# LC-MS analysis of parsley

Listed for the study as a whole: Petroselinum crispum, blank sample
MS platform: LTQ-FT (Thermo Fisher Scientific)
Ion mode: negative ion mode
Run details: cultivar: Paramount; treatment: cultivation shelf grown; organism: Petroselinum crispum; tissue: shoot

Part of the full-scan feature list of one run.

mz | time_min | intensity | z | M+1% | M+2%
807.3316 | 43.34 | 2.1e4 | - | - | -
415.1606 | 43.39 | 1.5e5 | 1 | 21 | -
519.1726 | 43.39 | 1.4e5 | - | - | -
371.1708 | 43.39 | 5.9e4 | - | - | -
631.2582 | 43.39 | 2.4e4 | - | - | -
179.0560 | 43.39 | 2.4e4 | - | - | -
795.3195 | 43.39 | 2.0e4 | - | - | -
731.4058 | 43.39 | 1.4e4 | - | - | -
625.3037 | 43.39 | 1.2e4 | - | - | -
769.2579 | 43.43 | 1.0e5 | 1 | 36 | -
821.3469 | 43.43 | 9.8e4 | 1 | 42 | -
741.1865 | 43.43 | 6.4e4 | 1 | 38 | -
685.2717 | 43.43 | 6.2e4 | - | - | -
1044.3362 | 43.43 | 5.8e4 | 1 | 61 | -
665.3021 | 43.43 | 5.4e4 | 1 | 31 | -
512.2422 | 43.43 | 5.2e4 | - | - | -
725.2678 | 43.43 | 4.8e4 | 1 | 33 | -
823.3612 | 43.43 | 4.3e4 | - | - | -
867.3510 | 43.43 | 4.0e4 | - | - | -
569.2143 | 43.43 | 3.7e4 | - | - | -
465.2318 | 43.43 | 3.5e4 | - | - | -
811.3492 | 43.43 | 3.2e4 | - | - | -
729.3927 | 43.43 | 1.8e4 | - | - | -
820.3329 | 43.43 | 1.4e4 | - | - | -
269.1031 | 43.46 | 3.3e4 | - | - | -
762.2743 | 43.46 | 1.7e4 | - | - | -
393.1386 | 43.46 | 1.1e4 | - | - | -
619.1876 | 43.50 | 1.1e5 | 1 | 26 | -
717.2620 | 43.50 | 1.0e5 | - | - | -
453.1980 | 43.50 | 9.9e4 | 1 | 25 | -
401.1086 | 43.50 | 5.2e4 | - | - | -
917.4011 | 43.50 | 4.7e4 | 1 | 54 | -
573.1831 | 43.50 | 2.5e4 | - | - | -
564.2337 | 43.50 | 2.4e4 | - | - | -
596.2308 | 43.50 | 2.4e4 | - | - | -
629.2469 | 43.50 | 2.1e4 | - | - | -
489.1251 | 43.50 | 1.8e4 | - | - | -
570.2527 | 43.50 | 1.7e4 | - | - | -
701.3291 | 43.50 | 1.2e4 | - | - | -
717.2597 | 43.55 | 9.1e4 | - | - | -
